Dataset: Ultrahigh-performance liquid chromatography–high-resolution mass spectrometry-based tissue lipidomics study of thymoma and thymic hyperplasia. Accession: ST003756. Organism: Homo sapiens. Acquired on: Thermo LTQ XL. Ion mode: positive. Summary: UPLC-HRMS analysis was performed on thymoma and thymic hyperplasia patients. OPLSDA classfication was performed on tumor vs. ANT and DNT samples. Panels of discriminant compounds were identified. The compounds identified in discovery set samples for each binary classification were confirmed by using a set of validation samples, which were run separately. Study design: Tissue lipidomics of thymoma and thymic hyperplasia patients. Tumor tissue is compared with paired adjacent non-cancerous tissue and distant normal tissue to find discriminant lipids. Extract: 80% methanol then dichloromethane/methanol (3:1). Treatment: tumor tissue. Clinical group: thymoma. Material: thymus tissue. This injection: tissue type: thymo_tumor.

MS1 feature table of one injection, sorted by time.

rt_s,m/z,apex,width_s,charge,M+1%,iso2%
780,801.655,1.5e4,38,-,-,-
783,198.086,1.4e4,31,-,-,-
784,800.653,2.9e4,54,-,-,-
786,171.149,6.6e4,82,-,-,-
786,798.600,2.4e4,39,1,46,-
788,806.606,1.0e5,16,1,41,-
789,876.685,1.2e5,18,1,48,-
789,104.107,1.6e4,68,-,-,-
790,384.331,1.3e4,11,-,-,-
791,167.013,8.3e4,45,-,-,-
791,184.073,3.0e4,118,-,-,-
794,384.340,3.7e4,7,1,24,-
801,186.044,9.8e4,148,-,-,-
801,125.986,2.7e4,117,-,-,-
801,782.595,2.3e4,20,-,-,-
802,116.143,4.0e4,88,-,-,-
803,578.587,7.6e4,14,1,31,5
803,427.389,1.3e4,60,-,-,-
806,274.275,3.4e4,95,-,-,-
806,384.334,1.4e4,14,-,-,-
807,238.144,3.9e4,92,-,-,-
807,130.159,1.9e4,52,-,-,-
808,113.107,1.7e4,25,-,-,-
811,174.160,8.0e4,103,1,5,-
811,708.511,1.4e4,78,-,-,-
812,664.587,5.0e4,17,1,35,-
812,304.300,2.4e4,136,1,19,-
813,832.619,2.5e4,19,1,61,-
814,443.395,1.8e4,107,-,-,-
814,660.504,1.8e4,16,-,-,-
814,436.341,1.7e4,47,-,-,-
814,457.436,1.5e4,54,1,34,-
815,431.411,1.9e4,81,-,-,-
817,659.501,5.0e4,15,-,-,-
818,643.527,6.9e4,14,1,35,-
825,813.773,3.7e4,13,1,56,-
825,813.594,2.8e4,7,1,43,-
825,813.809,2.2e4,18,-,-,-
825,825.668,1.6e4,5,-,-,-
825,199.957,1.3e4,8,-,-,-
826,813.605,4.1e4,14,1,49,-
826,426.319,3.4e4,16,2,46,-
826,816.667,2.1e4,7,-,-,-
826,833.156,2.0e4,12,-,-,-
827,816.711,3.2e4,17,-,-,-
827,814.619,2.0e4,18,-,-,-
827,203.549,1.3e4,12,-,-,-
827,338.328,1.2e4,15,-,-,-
828,203.675,1.4e4,20,-,-,-
828,338.332,1.2e4,6,-,-,-
829,814.602,2.1e4,7,1,33,-
829,897.635,1.9e4,13,1,53,-
830,814.568,2.9e4,15,-,-,-
830,814.802,2.2e4,11,-,-,-
830,814.785,2.1e4,10,-,-,-
830,825.662,1.7e4,13,2,105,-
830,832.655,1.7e4,10,1,67,-
830,199.961,1.6e4,15,-,-,-
831,972.734,1.1e5,10,1,50,-
831,883.646,5.0e4,16,1,53,17
831,203.424,2.9e4,20,2,20,-
831,817.669,2.5e4,7,-,-,-
831,198.086,2.3e4,10,-,-,-
831,838.629,2.0e4,15,-,-,-
832,851.638,3.1e4,15,1,62,-
832,813.561,1.9e4,22,-,-,-
833,814.645,6.6e4,18,-,-,-
833,815.729,1.8e4,13,-,-,-
833,813.549,1.6e4,24,3,74,-
834,813.752,4.8e4,17,1,57,22
834,813.536,1.5e4,18,3,119,-
834,787.635,1.5e4,5,-,-,-
834,818.671,1.4e4,9,-,-,-
835,756.590,4.7e4,22,1,50,13
836,594.582,1.2e5,9,1,33,6
836,198.083,2.3e4,6,-,-,-
837,892.677,3.8e4,15,1,59,19
837,813.615,3.4e4,12,-,-,-
837,384.337,3.1e4,11,1,21,-
837,788.548,1.9e4,6,-,-,-
837,827.679,1.3e4,13,-,-,-
837,332.331,1.2e4,13,-,-,-
838,809.650,2.7e4,11,-,-,-
838,946.716,2.7e4,11,-,-,-
838,790.651,1.4e4,5,-,-,-
839,813.764,2.8e4,6,-,-,-
839,688.586,2.0e4,12,-,-,-
839,685.571,1.5e4,8,-,-,-
840,1029.952,3.8e4,9,1,67,20
840,826.676,2.1e4,13,-,-,-
840,1051.933,2.1e4,11,1,63,25
840,787.595,2.0e4,6,-,-,-
841,814.635,7.1e4,30,-,-,-
841,628.602,6.2e4,9,-,-,-
841,787.641,2.7e4,6,-,-,-
841,628.551,1.7e4,9,1,41,-
841,732.579,1.6e4,20,-,-,-
841,787.725,1.4e4,11,1,62,-
841,810.654,1.3e4,8,-,-,-
841,947.720,1.3e4,10,-,-,-
842,668.595,1.0e5,10,1,38,10
842,691.671,9.5e4,9,1,41,9
842,684.568,2.9e4,11,-,-,-
842,852.683,2.2e4,35,-,-,-
842,867.664,1.5e4,11,-,-,-
843,199.957,1.8e4,4,-,-,-
843,646.641,1.5e4,10,1,52,-
844,629.607,1.8e4,15,-,-,-
844,642.579,1.6e4,22,-,-,-
844,1003.937,1.4e4,12,1,64,-
845,654.566,3.9e4,20,1,38,-
845,866.662,2.4e4,14,-,-,-
845,665.654,1.6e4,11,1,51,-
845,685.516,2.7e4,9,1,53,-
845,692.618,2.3e4,10,1,52,-
845,768.690,2.1e4,46,-,-,-
845,198.089,2.1e4,7,-,-,-
845,199.961,1.6e4,12,-,-,-
846,669.542,3.7e4,9,1,42,-
847,602.586,1.9e4,13,-,-,-
848,767.687,4.3e4,57,-,-,-
848,812.671,1.5e4,23,-,-,-
848,672.592,1.4e4,10,1,56,-
849,813.726,7.0e4,7,-,-,-
849,384.356,3.4e4,25,1,27,-
849,198.091,2.3e4,6,-,-,-
849,813.588,1.7e4,16,-,-,-
849,810.600,1.7e4,57,-,-,-
849,900.681,1.3e4,15,1,52,-
849,813.564,1.3e4,18,-,-,-
849,817.576,1.3e4,33,-,-,-
850,878.698,2.8e4,12,-,-,-
850,790.617,2.4e4,36,-,-,-
850,813.798,1.3e4,11,-,-,-
851,868.677,6.4e4,14,1,50,12
852,813.656,6.0e4,18,-,-,-
852,384.336,2.6e4,24,-,-,-
852,199.962,1.5e4,8,-,-,-
853,782.607,2.8e4,9,1,46,-
853,813.616,2.4e4,21,-,-,-
853,896.711,1.9e4,8,1,64,-
854,813.629,2.6e4,5,-,-,-
855,832.661,3.9e4,7,1,45,-
855,338.330,1.6e4,28,1,37,-
856,850.630,2.9e4,9,1,78,-
856,708.613,2.6e4,9,-,-,-
856,198.088,2.3e4,6,-,-,-
856,675.675,1.7e4,28,-,-,-
857,902.698,7.5e4,8,1,52,-
857,844.604,3.3e4,59,-,-,-
857,788.544,1.5e4,66,-,-,-
857,429.368,1.2e4,19,-,-,-
858,706.598,8.4e4,7,1,48,-
858,787.603,2.9e4,43,-,-,-
858,816.574,2.2e4,54,-,-,-
858,646.583,1.6e4,5,1,58,-
858,752.639,1.4e4,53,-,-,-
858,732.613,1.2e4,17,-,-,-
859,784.667,1.1e5,6,1,38,7
859,814.559,3.1e4,67,1,53,-
859,819.592,3.1e4,60,-,-,-
860,198.085,2.2e4,8,-,-,-
860,338.330,1.7e4,24,-,-,-
861,508.544,1.3e4,7,-,-,-
861,338.335,1.2e4,17,-,-,-
862,817.705,3.3e4,8,1,21,-
862,858.634,2.5e4,7,1,73,-
862,872.636,2.4e4,9,1,69,18
862,787.618,1.2e4,13,-,-,-
863,718.633,1.6e4,8,1,47,-
863,695.557,1.6e4,6,1,33,-
863,711.531,1.2e4,8,-,-,-
864,813.629,1.5e4,7,-,-,-
865,666.638,2.0e4,7,1,40,-
865,840.573,1.6e4,62,-,-,-
866,800.652,4.2e4,11,1,47,-
866,826.666,2.3e4,18,1,42,-
866,894.693,2.0e4,17,-,-,-
866,616.601,1.3e4,13,-,-,-
866,832.620,1.3e4,9,1,58,-
867,792.670,3.1e4,23,-,-,-
867,598.576,2.2e4,52,1,37,-
867,767.658,2.1e4,21,-,-,-
867,656.594,1.7e4,11,1,49,-
867,199.964,1.6e4,22,-,-,-
868,198.086,2.0e4,7,-,-,-
868,679.670,1.6e4,15,-,-,-
869,850.666,3.4e4,9,1,55,-
869,648.592,1.6e4,7,1,29,-
870,608.597,3.4e4,7,1,41,-
870,830.662,1.7e4,11,1,57,-
870,423.306,1.5e4,34,-,-,-
870,793.674,1.4e4,22,-,-,-
870,660.628,2.5e4,18,1,66,-
870,812.542,1.8e4,30,-,-,-
871,758.569,1.5e4,60,-,-,-
873,803.671,3.0e4,11,1,44,-
874,384.356,3.3e4,15,-,-,-
874,829.686,2.6e4,19,1,32,-
874,619.526,1.7e4,13,1,41,-
